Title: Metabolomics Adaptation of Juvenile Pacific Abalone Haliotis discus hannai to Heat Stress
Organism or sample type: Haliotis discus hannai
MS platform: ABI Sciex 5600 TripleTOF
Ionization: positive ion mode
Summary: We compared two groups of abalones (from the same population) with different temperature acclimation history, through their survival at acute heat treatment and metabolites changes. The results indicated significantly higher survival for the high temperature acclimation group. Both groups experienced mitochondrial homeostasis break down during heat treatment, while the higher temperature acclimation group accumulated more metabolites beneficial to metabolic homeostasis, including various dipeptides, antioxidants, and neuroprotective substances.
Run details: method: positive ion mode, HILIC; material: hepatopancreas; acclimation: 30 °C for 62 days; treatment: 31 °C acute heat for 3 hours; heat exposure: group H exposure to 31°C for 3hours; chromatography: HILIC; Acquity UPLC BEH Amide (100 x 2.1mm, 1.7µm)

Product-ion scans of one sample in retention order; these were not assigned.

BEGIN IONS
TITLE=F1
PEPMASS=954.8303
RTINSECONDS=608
954.8433 999
937.7681 333
919.8197 333
777.6320 333
683.5837 333
653.5833 333
607.5652 333
603.5331 333
496.4014 333
495.4001 333
466.4110 285
454.3745 285
425.3106 285
73.0632 285
END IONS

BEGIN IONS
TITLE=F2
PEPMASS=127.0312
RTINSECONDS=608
109.0482 656
86.0619 656
85.0546 999
83.0615 656
81.0503 343
79.0524 343
68.0277 343
57.0487 343
56.0501 343
55.0561 343
45.0606 343
43.0304 999
42.0406 343
41.0407 343
END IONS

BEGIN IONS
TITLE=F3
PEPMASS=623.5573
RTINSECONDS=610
605.8555 500
587.8459 999
527.8654 999
509.8099 500
398.3088 428
397.3922 428
337.2924 999
221.0756 500
207.0332 500
115.0755 500
93.0598 500
87.0451 500
83.0525 500
81.0667 500
END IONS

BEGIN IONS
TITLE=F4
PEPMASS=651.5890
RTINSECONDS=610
633.8958 250
633.6305 250
623.5401 999
532.0256 250
526.8651 250
357.1360 250
310.0670 214
307.1195 214
293.1295 214
285.1274 214
267.2638 214
266.1577 214
262.2017 214
252.9888 214
END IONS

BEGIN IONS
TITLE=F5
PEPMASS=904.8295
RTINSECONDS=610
904.8199 999
887.7563 128
886.8605 85
797.7501 85
651.5732 85
607.5411 85
605.5477 953
604.5452 128
603.5229 664
577.5136 85
295.0116 43
263.2404 43
245.2262 43
46.0708 43
END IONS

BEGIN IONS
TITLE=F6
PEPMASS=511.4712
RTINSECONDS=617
408.8608 666
283.1657 333
281.2017 333
212.1596 333
177.1084 333
156.0685 333
133.0851 666
129.0551 999
113.0582 333
99.1172 333
95.0878 333
89.0638 333
85.1038 666
71.0828 333
END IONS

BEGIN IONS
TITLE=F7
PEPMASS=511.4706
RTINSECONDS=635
493.3317 636
477.2042 636
424.3086 636
412.1526 636
328.0933 636
133.0885 636
129.0521 999
101.0658 636
99.0809 636
86.0984 636
85.1077 636
71.0900 636
57.0731 636
46.0689 636
END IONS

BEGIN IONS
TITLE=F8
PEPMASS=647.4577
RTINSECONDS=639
647.4514 999
591.3846 83
522.3752 48
505.0208 48
496.3423 48
441.2757 48
430.0858 48
233.1780 48
195.1792 48
193.1975 48
117.0953 83
85.0663 48
59.0498 131
57.0721 48
END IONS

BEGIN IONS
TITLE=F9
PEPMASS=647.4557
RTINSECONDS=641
647.4474 999
629.5762 36
441.2784 36
403.2347 36
229.1824 36
225.0001 36
224.7957 36
223.0818 36
213.1148 36
135.0916 20
133.0869 20
111.1213 36
71.0876 36
59.0508 56
END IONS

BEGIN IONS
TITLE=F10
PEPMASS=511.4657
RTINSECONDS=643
339.2905 636
314.2781 999
283.1781 636
129.0602 636
123.1227 636
101.0589 363
99.1202 363
89.0627 363
87.0465 636
86.0946 363
85.1026 999
71.0900 636
57.0732 999
46.0670 636
END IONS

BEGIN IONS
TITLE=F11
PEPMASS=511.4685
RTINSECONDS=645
314.2802 636
284.1742 636
283.1801 636
212.2068 636
169.9871 636
129.0600 999
125.0951 636
111.0457 636
99.1158 636
89.0665 636
85.1051 636
79.0574 636
71.0887 999
57.0710 636
END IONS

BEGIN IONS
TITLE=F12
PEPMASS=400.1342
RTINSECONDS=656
277.2198 523
271.1537 666
165.0945 523
133.0870 523
123.1196 523
121.0668 666
109.0645 523
98.9873 999
89.0627 523
86.0985 523
71.0936 333
59.0519 333
57.0753 333
46.0689 333
END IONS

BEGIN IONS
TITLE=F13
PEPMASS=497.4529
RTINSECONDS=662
284.1767 403
283.1708 333
178.1162 163
177.1124 217
134.0906 271
133.0885 736
129.0553 108
104.1131 108
90.0653 108
89.0626 999
86.0998 108
85.1038 217
71.0876 108
45.0361 217
END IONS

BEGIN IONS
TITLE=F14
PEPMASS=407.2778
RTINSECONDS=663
389.2213 636
348.0905 636
226.0469 636
224.0610 636
223.0609 636
207.0373 636
198.1490 636
167.0812 999
149.0277 636
143.0823 363
133.0869 999
115.0740 636
89.0639 999
74.0962 636
END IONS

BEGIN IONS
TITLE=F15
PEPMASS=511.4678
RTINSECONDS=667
494.4938 500
493.1541 500
453.3271 500
449.1301 500
414.1780 500
404.1243 500
371.1305 500
367.1697 500
351.1754 500
283.1804 500
211.1664 500
129.0569 999
101.0617 500
57.0710 500
END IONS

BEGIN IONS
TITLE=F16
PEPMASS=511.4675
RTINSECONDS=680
155.0119 500
134.0841 500
133.0853 500
129.0585 785
113.1346 999
111.0457 500
101.0616 500
99.1187 500
97.1032 500
89.0653 500
85.1039 785
71.0900 500
57.0774 785
45.0370 500
END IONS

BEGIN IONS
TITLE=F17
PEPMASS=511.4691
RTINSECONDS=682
314.2729 333
294.1216 333
283.1802 333
249.1500 333
212.1701 333
211.1683 333
209.0844 333
184.0766 333
177.1142 333
125.0951 333
89.0599 999
88.0483 333
85.1051 333
57.0731 666
END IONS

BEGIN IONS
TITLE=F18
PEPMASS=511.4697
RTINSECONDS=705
283.1711 500
177.1088 500
167.0849 285
161.0945 285
157.1081 285
156.0443 285
152.0537 500
129.0586 999
113.1362 500
111.0473 500
85.1026 999
83.0539 500
71.0889 785
57.0721 785
END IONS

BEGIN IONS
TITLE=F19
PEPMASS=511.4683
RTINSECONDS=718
322.1364 389
198.1489 389
169.9817 389
129.0536 999
113.1315 611
111.0457 389
85.1051 777
81.0743 222
72.0791 222
71.0911 222
70.0676 222
60.0484 222
57.0721 389
46.0679 222
END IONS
